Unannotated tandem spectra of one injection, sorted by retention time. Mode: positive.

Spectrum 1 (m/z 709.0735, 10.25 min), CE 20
Very strong [over 70%]: 338.051 | Strong [30 to 70%]: 177.045, 336.053, 340.048, 391.055, 444.059, 446.056, 497.062, 499.060 | Medium [10 to 30%]: 393.051

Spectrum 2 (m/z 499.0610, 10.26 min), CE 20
Very strong [over 70%]: 179.043

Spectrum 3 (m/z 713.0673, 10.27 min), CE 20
Very strong [over 70%]: 338.050, 340.047 | Strong [30 to 70%]: 177.045, 179.042, 391.054, 393.051, 444.057, 446.056, 499.059, 501.056

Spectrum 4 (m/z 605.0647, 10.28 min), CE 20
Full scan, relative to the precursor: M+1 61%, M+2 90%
Very strong [over 70%]: 338.053

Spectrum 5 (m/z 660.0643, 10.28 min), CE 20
Very strong [over 70%]: 338.051, 340.050

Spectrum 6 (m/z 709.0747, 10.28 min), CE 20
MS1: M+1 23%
Very strong [over 70%]: 338.050 | Strong [30 to 70%]: 177.045, 336.053, 340.047, 391.055, 444.058, 446.055, 497.061, 499.059 | Medium [10 to 30%]: 179.042

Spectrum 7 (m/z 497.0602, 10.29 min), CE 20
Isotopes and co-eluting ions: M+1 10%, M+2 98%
Very strong [over 70%]: 86.096, 177.045

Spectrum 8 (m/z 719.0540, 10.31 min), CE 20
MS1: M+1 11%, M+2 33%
Very strong [over 70%]: 340.048, 342.045 | Strong [30 to 70%]: 179.042, 338.051, 344.040, 395.048, 448.053, 450.050, 501.056, 503.053

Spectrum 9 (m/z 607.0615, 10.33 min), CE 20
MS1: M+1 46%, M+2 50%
Very strong [over 70%]: 338.049

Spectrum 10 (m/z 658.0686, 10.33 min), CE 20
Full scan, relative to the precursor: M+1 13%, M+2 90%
Very strong [over 70%]: 338.051, 340.046

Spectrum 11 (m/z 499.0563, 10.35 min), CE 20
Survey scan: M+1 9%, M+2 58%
Very strong [over 70%]: 177.045

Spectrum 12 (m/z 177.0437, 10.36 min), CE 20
Very strong [over 70%]: 70.066 | Strong [30 to 70%]: 113.072, 159.078

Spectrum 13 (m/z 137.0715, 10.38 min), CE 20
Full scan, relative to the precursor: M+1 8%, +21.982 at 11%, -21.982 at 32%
Very strong [over 70%]: 137.072 | Strong [30 to 70%]: 94.065

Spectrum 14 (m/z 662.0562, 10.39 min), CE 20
Very strong [over 70%]: 340.044

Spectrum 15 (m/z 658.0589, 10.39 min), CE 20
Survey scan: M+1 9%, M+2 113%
Very strong [over 70%]: 338.049 | Strong [30 to 70%]: 340.049

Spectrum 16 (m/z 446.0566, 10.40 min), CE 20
Very strong [over 70%]: 177.044, 179.042

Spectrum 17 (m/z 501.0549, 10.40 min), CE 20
Very strong [over 70%]: 179.042

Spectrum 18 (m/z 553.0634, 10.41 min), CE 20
Very strong [over 70%]: 338.052, 340.048 | Strong [30 to 70%]: 71.037, 177.045, 179.041, 285.047, 337.050, 339.048, 342.045 | Medium [10 to 30%]: 287.042

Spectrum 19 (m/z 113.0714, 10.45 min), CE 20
Very strong [over 70%]: 70.065

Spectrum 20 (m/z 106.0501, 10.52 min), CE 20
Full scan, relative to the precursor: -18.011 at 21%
Very strong [over 70%]: 88.039

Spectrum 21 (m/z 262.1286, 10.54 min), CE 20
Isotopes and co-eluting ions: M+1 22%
Very strong [over 70%]: 133.062

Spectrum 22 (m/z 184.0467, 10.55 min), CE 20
Very strong [over 70%]: 141.040

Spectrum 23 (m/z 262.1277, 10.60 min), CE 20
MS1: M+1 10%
Very strong [over 70%]: 262.130

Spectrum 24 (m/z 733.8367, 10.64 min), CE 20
Very strong [over 70%]: 733.334 | Strong [30 to 70%]: 733.836

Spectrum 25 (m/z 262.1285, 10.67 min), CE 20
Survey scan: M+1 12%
Very strong [over 70%]: 203.055, 262.128

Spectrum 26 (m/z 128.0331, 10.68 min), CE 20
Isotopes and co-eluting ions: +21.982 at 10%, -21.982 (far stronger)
Very strong [over 70%]: 84.045

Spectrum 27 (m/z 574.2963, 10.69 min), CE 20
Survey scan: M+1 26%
Very strong [over 70%]: 574.298

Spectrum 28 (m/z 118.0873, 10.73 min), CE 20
Very strong [over 70%]: 118.086 | Strong [30 to 70%]: 72.081

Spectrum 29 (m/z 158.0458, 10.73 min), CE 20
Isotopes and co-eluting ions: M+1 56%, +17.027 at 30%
Very strong [over 70%]: 70.066 | Strong [30 to 70%]: 113.070

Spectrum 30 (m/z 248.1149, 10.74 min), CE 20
Very strong [over 70%]: 246.205 | Strong [30 to 70%]: 84.045

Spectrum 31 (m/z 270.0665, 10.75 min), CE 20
Very strong [over 70%]: 212.094

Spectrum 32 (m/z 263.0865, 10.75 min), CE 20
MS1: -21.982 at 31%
Very strong [over 70%]: 203.054 | Medium [10 to 30%]: 248.115

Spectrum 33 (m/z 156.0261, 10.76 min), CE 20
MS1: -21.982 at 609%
Very strong [over 70%]: 70.066

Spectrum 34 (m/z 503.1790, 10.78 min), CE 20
Very strong [over 70%]: 203.052, 263.085

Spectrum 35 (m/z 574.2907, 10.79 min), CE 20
Very strong [over 70%]: 574.296

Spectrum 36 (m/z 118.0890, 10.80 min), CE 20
Very strong [over 70%]: 118.087

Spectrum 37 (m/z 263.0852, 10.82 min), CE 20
Very strong [over 70%]: 203.052

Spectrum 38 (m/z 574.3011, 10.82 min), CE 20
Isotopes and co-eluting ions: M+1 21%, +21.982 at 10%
Very strong [over 70%]: 574.297

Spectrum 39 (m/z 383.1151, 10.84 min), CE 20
Very strong [over 70%]: 203.053

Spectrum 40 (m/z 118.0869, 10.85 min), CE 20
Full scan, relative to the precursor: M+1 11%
Very strong [over 70%]: 118.087

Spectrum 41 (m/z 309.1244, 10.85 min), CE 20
Very strong [over 70%]: 130.051, 273.109 | Strong [30 to 70%]: 97.029, 225.086, 291.119, 309.128 | Medium [10 to 30%]: 142.051, 208.061, 238.071, 292.122

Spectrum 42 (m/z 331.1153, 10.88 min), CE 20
Very strong [over 70%]: 314.129

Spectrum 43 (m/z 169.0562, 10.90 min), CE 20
Very strong [over 70%]: 124.088 | Medium [10 to 30%]: 83.060, 96.069, 97.076, 109.077

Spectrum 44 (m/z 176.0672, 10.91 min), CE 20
Very strong [over 70%]: 118.087 | Strong [30 to 70%]: 88.040 | Medium [10 to 30%]: 70.065

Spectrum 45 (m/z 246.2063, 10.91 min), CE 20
Very strong [over 70%]: 246.206

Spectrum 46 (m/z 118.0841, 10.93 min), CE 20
Very strong [over 70%]: 118.088

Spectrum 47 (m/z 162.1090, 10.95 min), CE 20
Very strong [over 70%]: 162.114

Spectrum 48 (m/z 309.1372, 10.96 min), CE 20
Very strong [over 70%]: 130.051, 273.108 | Strong [30 to 70%]: 97.028, 208.060, 225.087, 291.119 | Medium [10 to 30%]: 84.045, 142.051, 147.079, 238.072

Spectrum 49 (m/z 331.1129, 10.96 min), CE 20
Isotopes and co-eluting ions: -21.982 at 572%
Very strong [over 70%]: 331.111

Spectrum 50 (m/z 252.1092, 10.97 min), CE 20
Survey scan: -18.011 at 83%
Very strong [over 70%]: 234.099

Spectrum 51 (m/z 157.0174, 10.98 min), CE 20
Very strong [over 70%]: 98.975

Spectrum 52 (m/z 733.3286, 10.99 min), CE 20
Very strong [over 70%]: 733.334

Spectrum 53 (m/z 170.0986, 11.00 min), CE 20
Very strong [over 70%]: 124.088 | Medium [10 to 30%]: 83.061, 96.068, 109.076 | Weak [up to 10%]: 97.076

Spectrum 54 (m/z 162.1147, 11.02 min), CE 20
Very strong [over 70%]: 103.038, 162.114

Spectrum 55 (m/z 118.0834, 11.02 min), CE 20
Very strong [over 70%]: 118.088

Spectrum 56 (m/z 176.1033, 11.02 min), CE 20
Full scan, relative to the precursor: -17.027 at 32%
Very strong [over 70%]: 118.086

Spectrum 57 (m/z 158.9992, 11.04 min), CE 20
Very strong [over 70%]: 98.976

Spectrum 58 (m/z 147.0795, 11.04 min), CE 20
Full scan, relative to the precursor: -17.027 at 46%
Very strong [over 70%]: 84.045 | Medium [10 to 30%]: 130.051

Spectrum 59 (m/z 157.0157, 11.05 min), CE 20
Very strong [over 70%]: 98.976 | Strong [30 to 70%]: 116.986

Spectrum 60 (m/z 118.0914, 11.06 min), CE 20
Very strong [over 70%]: 118.087

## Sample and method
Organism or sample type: Homo sapiens
Instrument: Bruker Impact II QqTOF
Clinical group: compensated NAFLD-related cirrhosis
Material: serum
Method: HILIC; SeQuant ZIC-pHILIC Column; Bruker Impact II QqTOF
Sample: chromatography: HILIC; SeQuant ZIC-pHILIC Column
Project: Cirrhosis-related metabolomics study
